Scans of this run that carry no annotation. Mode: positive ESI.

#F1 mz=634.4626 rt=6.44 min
131.0696	31
219.1070	40
226.9581	34
235.1372	31
275.1740	31
335.1281	31
456.3118	29
617.4276	100
631.3332	31
634.4543	86

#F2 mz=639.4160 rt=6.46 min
163.1282	2
199.0972	2
255.1371	2
255.2421	2
359.1498	2
371.1825	2
553.3115	2
564.3419	2
600.2800	2
639.4064	100

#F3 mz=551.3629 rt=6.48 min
111.0524	56
167.0788	53
188.0962	52
199.0969	99
215.0896	100
271.1553	56
272.1943	49
465.2359	59
491.2034	54
549.4467	67

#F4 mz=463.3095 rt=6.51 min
111.0439	7
199.1529	5
246.1269	7
281.1718	9
282.1787	7
337.1610	10
373.2381	5
378.1844	6
461.2839	41
463.3044	100

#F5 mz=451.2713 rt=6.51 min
151.0660	29
191.1022	62
252.0338	29
271.8987	29
288.8524	32
350.2470	29
352.3058	34
393.2261	55
447.4485	31
449.2793	100

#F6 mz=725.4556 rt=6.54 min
288.1513	11
303.1955	8
405.2499	10
598.3680	9
612.3616	51
613.3659	11
615.7270	8
624.9219	9
721.4838	8
725.4460	100

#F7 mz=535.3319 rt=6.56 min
158.9634	80
175.1543	84
224.2006	79
255.1434	82
300.1333	82
320.1864	100
342.1678	77
411.8719	80
438.8941	82
533.3027	84

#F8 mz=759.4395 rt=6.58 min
245.1406	9
274.1405	12
286.1009	11
308.1579	10
313.1811	10
420.7773	10
618.3136	10
646.3476	45
741.4819	10
759.4357	100

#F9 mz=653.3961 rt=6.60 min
311.2005	9
341.2398	10
375.2403	10
583.0930	9
593.2773	8
607.3765	8
620.2286	9
642.3447	9
651.4730	9
653.3864	100

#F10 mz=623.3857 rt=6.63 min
278.2061	5
347.0993	5
435.3231	6
458.2947	5
462.3427	5
499.3792	5
501.3395	5
563.8536	5
621.3538	6
623.3770	100

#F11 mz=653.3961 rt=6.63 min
123.9395	51
141.0573	55
219.2187	66
226.9531	56
243.0877	100
376.2562	77
408.2398	49
448.2233	51
607.3774	94
633.1273	54

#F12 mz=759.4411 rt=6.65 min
268.0956	5
274.1415	5
383.2270	6
549.2941	6
632.3226	4
633.3349	4
646.3489	70
647.3502	31
648.3514	7
759.4316	100

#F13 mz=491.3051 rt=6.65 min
170.0584	6
278.1803	6
300.2334	6
354.9754	6
405.2467	6
419.1499	6
438.7359	6
457.2867	6
489.3627	9
491.2994	100

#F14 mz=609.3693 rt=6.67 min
128.0685	3
151.0478	3
199.1736	4
216.9275	3
287.1043	3
331.3150	3
436.2767	3
486.9054	3
606.4141	4
609.3602	100

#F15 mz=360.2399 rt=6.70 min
97.0057	5
106.0619	5
131.0861	7
144.0926	5
145.1027	5
152.0513	7
180.0816	6
195.1263	11
358.1519	6
360.2374	100

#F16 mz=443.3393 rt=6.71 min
142.0833	11
213.1626	9
222.1557	10
248.2108	10
260.9466	9
283.2661	9
301.2938	12
362.7048	12
428.3277	11
443.3360	100

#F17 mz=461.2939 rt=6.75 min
130.0761	7
173.0667	8
221.8113	7
268.1288	7
281.1730	10
282.1794	10
368.0527	7
373.2456	10
459.2637	9
461.2903	100

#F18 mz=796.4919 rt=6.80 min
109.0649	9
149.0921	8
184.0731	9
325.7697	9
449.2701	10
528.1401	9
669.3845	10
738.7803	9
744.8405	11
796.4870	100

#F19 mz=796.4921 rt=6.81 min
209.0988	7
249.1640	7
280.2251	8
427.2229	6
514.2996	7
644.1022	7
669.3704	8
736.7574	7
758.7708	7
796.4810	100

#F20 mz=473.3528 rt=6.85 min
121.0672	58
139.0418	61
196.1313	52
235.0413	50
243.0941	61
269.1165	61
384.3759	53
419.2043	57
427.3055	100
434.7256	61

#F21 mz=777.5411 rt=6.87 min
196.1333	11
197.1383	10
201.1076	12
212.1204	10
424.1648	11
426.2660	10
662.8715	11
774.5239	18
775.4871	13
777.5363	100

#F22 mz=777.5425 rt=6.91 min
147.0870	5
237.1184	5
240.1374	4
371.1791	4
386.2719	4
449.2917	4
484.7685	4
517.7640	4
775.4949	4
777.5349	100

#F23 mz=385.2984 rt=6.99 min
99.0520	5
133.1055	5
243.2094	6
248.9349	6
279.1570	6
294.1025	6
309.2039	100
310.2076	18
338.0497	6
382.2335	11

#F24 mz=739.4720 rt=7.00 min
199.1252	12
309.1991	12
417.9487	12
455.3105	14
521.2377	12
612.3585	100
613.3593	47
626.3835	18
670.2851	12
735.4427	14

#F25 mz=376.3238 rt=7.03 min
133.0964	14
134.0970	17
145.0974	10
251.1757	8
277.1818	8
289.9398	8
309.2052	50
310.2185	10
374.2495	83
376.3192	100

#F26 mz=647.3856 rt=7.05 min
219.1457	11
260.0434	13
281.8303	12
349.1772	12
449.2831	18
509.7968	13
589.3419	21
636.2225	12
645.3943	33
647.3771	100

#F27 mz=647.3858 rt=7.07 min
388.2611	5
431.2639	7
449.2893	23
450.2926	6
477.2735	6
525.2353	5
589.3364	17
590.3342	10
645.3994	13
647.3786	100

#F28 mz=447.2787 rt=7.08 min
95.8602	57
111.0421	100
239.1698	55
256.8631	53
311.0821	63
360.2256	55
391.7000	59
444.3461	69
445.2831	68
445.3516	63

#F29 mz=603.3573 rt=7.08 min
201.1074	10
265.1844	9
317.2109	9
405.2597	40
406.2614	14
545.3059	19
546.2983	11
546.3313	14
600.3485	10
603.3531	100

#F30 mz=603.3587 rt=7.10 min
398.1776	5
403.0174	5
405.2603	41
406.2627	17
543.4794	5
545.3061	36
546.3087	7
601.3557	8
601.3757	11
603.3502	100

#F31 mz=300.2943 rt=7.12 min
160.0793	7
184.8864	7
245.8044	6
255.1462	8
258.2872	7
282.2769	13
283.2616	30
284.2650	14
286.8132	7
300.2917	100

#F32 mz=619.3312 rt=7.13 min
159.1138	7
232.2578	7
318.2371	9
322.2724	100
323.2711	19
324.2873	9
336.2184	7
488.2481	8
549.3551	8
619.3309	15

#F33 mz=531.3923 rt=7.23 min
208.1761	9
229.1384	8
250.1701	8
254.2539	8
485.2321	8
493.3189	9
528.8167	9
529.2836	11
529.3268	8
531.3845	100

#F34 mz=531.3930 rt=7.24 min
139.0740	7
173.1001	7
179.1111	8
228.1629	8
243.9044	10
349.1787	8
499.2989	8
517.3996	7
520.2782	7
531.3851	100

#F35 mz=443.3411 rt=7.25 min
187.0792	78
201.1716	79
221.0405	93
227.1359	74
252.1095	100
263.7303	81
309.2129	91
377.3213	88
395.3586	88
414.7435	93

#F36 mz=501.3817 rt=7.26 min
146.1057	54
156.1378	43
202.0636	72
216.9264	41
226.9478	65
286.1099	57
287.1332	43
332.7531	41
378.2238	42
441.2269	100

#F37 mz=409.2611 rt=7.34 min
135.1197	7
154.0806	8
157.1067	7
266.1666	7
270.3127	8
308.8109	7
309.2058	7
371.1604	7
406.3147	7
409.2551	100

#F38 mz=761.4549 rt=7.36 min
227.9524	6
274.0653	6
345.0960	6
403.2590	5
481.3314	6
535.2789	6
648.3602	40
649.3541	13
759.4127	8
761.4445	100

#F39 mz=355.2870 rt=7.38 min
135.0547	87
151.1497	79
157.0941	97
162.8812	76
187.0710	86
194.7648	84
239.1566	100
321.1227	95
339.3709	76
353.2216	77

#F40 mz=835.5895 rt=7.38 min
175.0695	86
226.9486	100
273.1601	87
428.0616	87
463.2372	89
499.2721	93
528.3258	86
568.4418	89
697.3495	87
770.4579	93

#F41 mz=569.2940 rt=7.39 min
158.9651	70
165.1289	64
301.1331	75
302.2437	100
419.6539	67
509.2740	64
523.7430	68
562.2758	82
566.3240	88
567.3454	67

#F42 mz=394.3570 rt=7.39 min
133.0872	22
152.1742	9
183.1124	7
193.8604	8
195.1220	100
196.1286	9
269.0868	8
286.6846	7
358.7414	7
377.3323	13

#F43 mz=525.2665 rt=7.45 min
187.0093	78
236.0463	58
249.9530	58
320.1823	59
356.1156	76
384.1613	65
385.1801	55
395.2007	56
413.1199	100
522.6009	99

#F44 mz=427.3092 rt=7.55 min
149.0144	10
185.1358	10
267.1683	12
309.6866	12
311.2998	10
324.3166	10
341.0976	10
380.3994	15
414.1251	10
427.3047	100

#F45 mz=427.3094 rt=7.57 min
94.0700	5
135.1176	10
147.1255	5
167.0328	5
175.1183	6
232.1460	5
247.1765	6
304.0283	6
404.4897	7
427.3031	100

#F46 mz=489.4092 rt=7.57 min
147.0747	9
173.0064	8
199.1281	11
200.9549	8
232.1915	9
423.2425	9
428.1577	9
453.2949	9
487.3061	16
489.4040	100

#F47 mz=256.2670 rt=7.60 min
58.9147	9
114.9494	8
128.1492	9
130.9787	9
140.9607	9
142.1565	10
172.1775	9
178.0822	11
240.2697	9
256.2639	100

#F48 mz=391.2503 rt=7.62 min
149.0279	6
151.0714	6
195.1250	9
261.1716	6
262.1729	7
303.1974	12
327.2340	6
331.8802	7
389.2208	7
391.2472	100

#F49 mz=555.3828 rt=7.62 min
122.0570	7
220.0939	7
261.1136	8
277.1154	6
493.3419	9
523.3511	18
524.3568	9
525.3656	11
526.3687	6
555.3770	100

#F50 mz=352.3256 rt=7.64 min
109.0996	20
123.1129	15
131.0827	10
135.1203	14
137.1341	15
307.3003	10
317.2829	16
335.2944	100
336.2934	10
352.3227	66

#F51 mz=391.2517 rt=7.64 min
146.0824	13
149.0196	12
166.9818	12
195.1219	19
262.1794	16
277.1397	12
289.1393	16
301.1799	16
317.1826	18
389.2325	100

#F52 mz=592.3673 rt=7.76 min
121.9952	8
175.9503	8
336.2766	10
357.2017	8
402.4102	8
405.2595	100
406.2635	42
589.3796	10
590.4210	12
592.3611	85

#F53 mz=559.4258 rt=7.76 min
105.0697	75
160.0465	69
256.2695	69
264.1152	72
335.1317	70
347.1106	70
347.8563	69
547.6768	77
556.4118	86
557.3418	100

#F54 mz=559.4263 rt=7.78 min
290.2411	88
354.2928	64
378.2086	63
459.7151	64
518.7684	72
525.4305	90
549.3878	85
555.8629	77
556.3336	63
556.3763	100

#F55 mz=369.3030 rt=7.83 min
95.0840	26
117.0692	31
118.0273	23
149.0966	25
222.2763	24
253.2106	28
259.2154	26
299.1991	24
323.2343	24
367.2392	100

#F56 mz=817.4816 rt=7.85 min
166.0716	5
173.0922	5
242.9386	5
296.8280	5
351.1693	5
392.1594	5
404.2481	6
405.2651	7
815.4901	5
817.4706	100

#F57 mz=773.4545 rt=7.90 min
149.0612	2
226.9486	2
270.1560	2
318.2518	2
347.1407	2
426.2487	2
534.3320	2
769.4899	3
771.4791	3
773.4442	100

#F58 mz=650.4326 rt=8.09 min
110.0984	53
147.0869	57
147.1183	100
181.1552	55
319.1087	58
365.1912	58
369.3091	68
505.2108	78
567.2203	54
615.3782	51

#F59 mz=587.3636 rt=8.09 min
129.0793	5
304.2619	100
305.2662	27
306.2629	6
307.2679	5
343.2183	5
584.3502	6
584.3892	7
585.3967	5
587.3580	20

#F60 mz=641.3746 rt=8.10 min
149.0575	1
222.1346	2
231.0626	1
292.0913	2
362.2997	1
407.1687	1
519.3308	2
529.2466	1
639.2110	1
641.3676	100

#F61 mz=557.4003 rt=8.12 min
199.1142	29
220.0955	85
261.1200	45
277.1176	31
386.2989	35
412.2843	37
493.3404	47
495.3645	62
525.3631	100
526.3651	59

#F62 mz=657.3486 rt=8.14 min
119.8940	6
185.0649	5
379.2845	5
381.1984	6
405.2737	5
588.3434	6
601.6252	5
635.8346	6
655.3415	12
657.3397	100

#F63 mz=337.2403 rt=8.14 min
91.0522	54
137.9404	48
228.2322	45
237.1452	59
275.1936	51
293.2050	56
309.7173	100
312.7298	66
319.8938	47
335.2445	52

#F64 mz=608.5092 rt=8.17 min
228.0009	9
251.0856	8
304.2592	100
305.2668	30
306.2564	20
327.2293	57
328.2289	15
442.3902	8
463.5163	8
606.3920	41

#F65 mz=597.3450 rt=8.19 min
167.0762	4
179.1139	4
198.9508	5
202.0563	4
207.0259	4
244.1502	4
254.1584	4
307.1274	4
503.3499	6
597.3401	100

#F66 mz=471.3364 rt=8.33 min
147.1133	6
254.2160	5
255.1497	5
414.3353	7
425.3116	5
428.5160	5
457.3887	6
468.2336	5
469.5394	6
471.3308	100

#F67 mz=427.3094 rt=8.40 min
105.0698	7
149.1332	6
189.1239	5
288.9287	6
320.6848	7
323.2237	6
355.3012	6
413.3389	6
425.2850	7
427.3048	100

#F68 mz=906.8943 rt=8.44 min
226.9514	100
385.1620	62
395.1680	49
471.1949	54
567.2454	70
725.2828	49
763.7982	63
768.3208	66
903.3764	62
905.3812	88

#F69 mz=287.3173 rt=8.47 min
82.1125	51
86.0413	66
155.1771	47
194.0826	71
223.8520	52
225.1282	47
232.1579	64
274.7584	52
285.3036	79
287.3167	100

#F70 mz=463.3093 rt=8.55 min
98.0626	62
127.0743	82
287.0927	59
289.2482	82
368.8654	66
398.3481	66
399.7873	70
405.3217	85
413.2980	61
460.2567	100

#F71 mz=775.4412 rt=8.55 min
243.0815	9
348.1866	8
399.2112	100
400.2126	32
401.2033	25
402.2144	11
739.4621	7
773.4577	8
773.5549	7
775.4374	9

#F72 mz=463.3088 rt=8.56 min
107.9720	5
137.0955	5
233.1198	6
247.1258	5
329.2408	6
356.8405	6
389.2567	5
402.2863	6
415.7454	6
463.3023	100

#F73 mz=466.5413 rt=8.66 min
99.1042	41
99.1180	45
197.1641	44
228.1952	46
251.1503	40
300.2986	42
411.3709	44
430.3416	42
463.2977	100
464.3156	70

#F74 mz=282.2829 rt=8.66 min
125.0878	66
134.0936	63
146.1035	70
150.1265	63
153.9572	63
189.0036	59
194.9820	67
217.1202	67
239.1602	62
265.2531	100

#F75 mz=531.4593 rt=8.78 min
105.0744	7
105.8797	8
250.1786	100
251.1799	11
402.7518	8
421.3136	7
472.2620	7
515.2367	8
515.4039	7
529.3765	32

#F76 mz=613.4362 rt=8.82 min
180.0955	11
234.0935	10
333.1331	100
334.1321	17
385.2505	12
457.7458	10
591.2729	10
609.2257	11
611.2513	14
613.4305	15

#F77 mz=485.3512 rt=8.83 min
158.0591	8
166.0931	8
221.1125	8
223.0254	7
260.0662	7
269.1507	7
387.2268	9
448.5032	9
482.5304	9
485.3484	100

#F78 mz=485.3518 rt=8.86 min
107.0810	6
121.1071	6
137.1288	6
265.2011	6
279.0447	6
405.1035	6
433.0362	6
460.1865	6
482.3693	10
485.3479	100

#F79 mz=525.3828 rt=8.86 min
107.0872	3
111.1168	3
250.2562	4
325.1656	3
416.2387	3
507.4148	3
522.5949	11
523.3243	10
523.6055	10
525.3779	100

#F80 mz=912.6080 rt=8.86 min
235.1309	8
243.1480	7
245.1039	8
326.2520	7
447.2865	8
461.3186	8
588.0422	7
910.6138	8
910.6628	8
912.6052	100

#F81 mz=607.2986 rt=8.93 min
447.2144	15
460.2224	16
461.2201	14
533.2534	44
534.2550	33
535.2715	57
536.2768	24
588.5029	9
603.3908	11
607.2898	100

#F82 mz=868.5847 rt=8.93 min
200.1650	38
215.9428	22
386.1964	23
533.2562	93
534.2563	43
582.4116	20
592.2701	46
592.3235	26
593.2771	100
594.2741	92

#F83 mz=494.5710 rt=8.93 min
142.9333	56
160.0592	50
162.1254	60
197.0829	53
210.1823	100
249.7454	71
255.2321	53
281.1620	55
288.9180	51
467.2173	60

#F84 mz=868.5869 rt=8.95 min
200.1633	7
337.2748	2
532.5771	2
533.2544	7
534.2579	7
592.2683	6
593.2757	17
594.2787	6
846.4896	2
868.5767	100

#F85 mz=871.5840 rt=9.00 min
397.3296	13
533.2568	41
534.2474	11
592.2696	49
593.2772	68
594.2822	30
595.2791	13
868.5847	67
869.5829	35
871.5762	100

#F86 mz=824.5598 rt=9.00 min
143.1074	3
157.1122	3
299.2861	2
320.2687	3
397.3222	8
398.3312	4
408.0925	2
753.5077	3
820.6033	4
824.5500	100

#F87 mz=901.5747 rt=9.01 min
156.0811	10
242.9273	10
248.0944	12
259.1778	18
260.1784	11
306.7204	14
489.1821	11
897.6157	18
899.5422	14
901.5693	100

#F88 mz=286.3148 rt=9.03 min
105.0740	17
163.8280	14
232.2279	16
268.3003	22
284.2925	100

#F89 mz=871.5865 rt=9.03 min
288.9139	12
533.2508	42
534.2642	21
592.2710	27
593.2762	100
594.2767	22
596.2689	12
868.5797	39
869.5862	13
871.5743	99

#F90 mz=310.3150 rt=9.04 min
121.0999	14
122.9933	16
124.1282	14
149.1334	19
184.1804	16
240.2327	18
275.2724	47
276.2770	21
293.2846	100
294.2911	35

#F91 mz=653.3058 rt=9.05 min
479.2417	8
492.2152	8
503.2500	10
504.2525	10
521.2524	25
565.2453	100
566.2436	37
567.2490	8
607.2434	14
649.4130	10

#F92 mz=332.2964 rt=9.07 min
107.0517	90
113.0791	92
115.9629	98
123.1079	86
128.0567	100
143.0832	98
155.0827	96
159.1112	92
208.2075	92
287.2750	96

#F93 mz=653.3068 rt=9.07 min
142.9349	15
319.2144	14
547.2346	14
565.2391	100
566.2382	62
567.2452	13
575.3914	14
616.4346	15
650.9131	13
651.4427	13

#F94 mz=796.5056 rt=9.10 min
226.9502	100
268.1639	64
304.7707	71
376.9709	74
381.2932	69
397.3466	100
484.3873	70
571.2930	74
793.5080	81
794.5286	81

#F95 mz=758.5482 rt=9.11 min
156.1378	5
169.0706	5
195.0318	5
200.1640	100
201.1667	14
244.1782	6
359.2169	8
469.7671	5
495.5796	5
756.4222	6

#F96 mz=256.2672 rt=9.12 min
59.9333	60
98.0942	100
109.0023	73
115.1092	68
130.0825	66
194.8956	68
208.9432	60
219.8498	53
223.1405	57
254.2440	68

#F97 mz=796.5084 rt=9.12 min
276.0559	89
293.1436	100
303.1918	87
315.2229	85
355.1620	98
368.7508	96
482.2679	91
499.4682	96
584.8149	96
733.7669	87

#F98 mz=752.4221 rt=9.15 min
178.9807	12
631.4609	14
694.3649	15
695.3212	12
709.3812	100
710.3784	53
711.3832	68
712.3784	26
749.4285	13
750.4877	23

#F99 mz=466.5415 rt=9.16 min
56.0583	88
137.0606	84
228.1992	90
277.0953	84
277.1715	86
281.0584	88
426.3469	100
430.3092	86
436.7404	86
458.8362	86

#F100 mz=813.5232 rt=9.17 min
204.1069	8
216.0889	8
245.1776	8
287.1738	9
362.1879	8
406.2520	8
802.4095	10
809.5002	11
811.4767	8
813.5141	100

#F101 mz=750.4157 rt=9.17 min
91.8802	16
131.0832	18
166.0026	15
527.3617	15
693.3475	17
709.3775	100
710.3794	82
711.3760	79
747.4554	20
748.4637	17

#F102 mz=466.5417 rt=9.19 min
197.0773	41
229.2076	36
242.2856	100
304.0833	31
319.1825	33
388.7350	31
425.3461	32
442.2026	32
460.2401	49
464.4338	32

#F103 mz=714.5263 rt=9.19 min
76.0864	4
111.0461	4
156.1383	12
193.7998	6
200.1642	100
201.1685	21
202.1773	8
277.2081	8
460.2529	5
712.4620	6

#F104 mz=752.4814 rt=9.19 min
251.2038	18
281.1587	16
653.5310	18
709.3843	100
710.3791	68
711.3808	73
712.3881	29
712.4016	29
749.4808	33
750.5392	24

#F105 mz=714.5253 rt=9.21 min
69.0542	8
148.0805	7
199.1674	6
200.1640	100
201.1658	14
301.2136	9
492.3297	8
560.7215	7
711.4471	12
714.5213	27

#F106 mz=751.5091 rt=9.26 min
188.1177	10
295.1914	8
304.1834	8
655.3168	11
709.3727	100
710.3831	41
711.3806	48
712.3806	26
748.5316	9
749.5123	9

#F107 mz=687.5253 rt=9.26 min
200.1651	100
201.1730	18
319.2388	13
482.9495	13
505.8350	12
595.5672	12
670.4930	39
671.4924	35
671.5325	13
677.8113	12

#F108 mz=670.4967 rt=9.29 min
151.9067	7
156.1376	8
161.0322	8
176.9759	7
200.1638	100
201.1672	17
227.0698	8
387.2211	8
414.1436	7
667.4073	13

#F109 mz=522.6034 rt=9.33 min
105.0806	9
108.0886	9
158.9767	9
185.1447	9
246.8554	9
305.2488	10
361.2287	10
442.9330	10
479.2814	11
522.5967	100

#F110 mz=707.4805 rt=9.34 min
190.9990	11
251.1894	10
297.2180	9
345.1504	11
371.1534	11
439.2172	9
453.2333	10
491.2953	15
541.1143	9
707.4738	100

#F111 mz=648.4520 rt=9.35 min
217.0503	3
410.3471	4
447.2551	3
449.2751	2
480.3309	3
645.4440	4
645.4788	9
646.4351	3
646.4883	4
648.4432	100

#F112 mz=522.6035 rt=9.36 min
95.0997	9
184.8907	9
265.2753	9
270.3188	17
306.8983	9
371.3286	8
442.5045	9
485.2768	12
520.5737	9
522.5964	100

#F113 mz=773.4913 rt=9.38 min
158.9667	11
175.1277	10
217.1375	10
231.1248	10
259.1610	10
436.3287	11
467.5354	10
495.2297	11
634.4153	10
773.4799	100

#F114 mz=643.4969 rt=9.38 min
144.1063	23
200.1649	100
289.1772	24
417.1915	24
475.3004	23
555.2059	24
626.4556	35
641.3640	31
641.4114	69
643.4918	62

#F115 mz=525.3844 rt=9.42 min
221.1510	23
239.1634	32
309.2053	34
349.2743	46
435.3065	19
437.3245	100
438.3254	40
522.5934	88
523.3531	33
523.5992	60

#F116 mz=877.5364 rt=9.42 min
172.1069	10
226.9516	12
393.2174	10
466.5383	10
594.2750	14
595.2555	16
595.2926	15
873.5785	22
874.5795	11
877.5276	100

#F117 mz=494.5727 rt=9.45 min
210.1796	63
242.2749	100
270.3081	84
337.7168	55
375.2039	55
470.2858	61
470.3246	56
475.9002	59
491.3362	57
492.3573	73

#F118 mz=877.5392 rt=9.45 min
165.0862	13
196.2012	12
429.3486	12
466.5370	16
593.2714	20
594.2813	16
595.2773	25
873.5811	24
874.5841	35
877.5325	100

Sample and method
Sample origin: Cyanobacteria
MS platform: maXis
Method: maXis instrument
Study: Cyanobacterial collection Plate31
Repository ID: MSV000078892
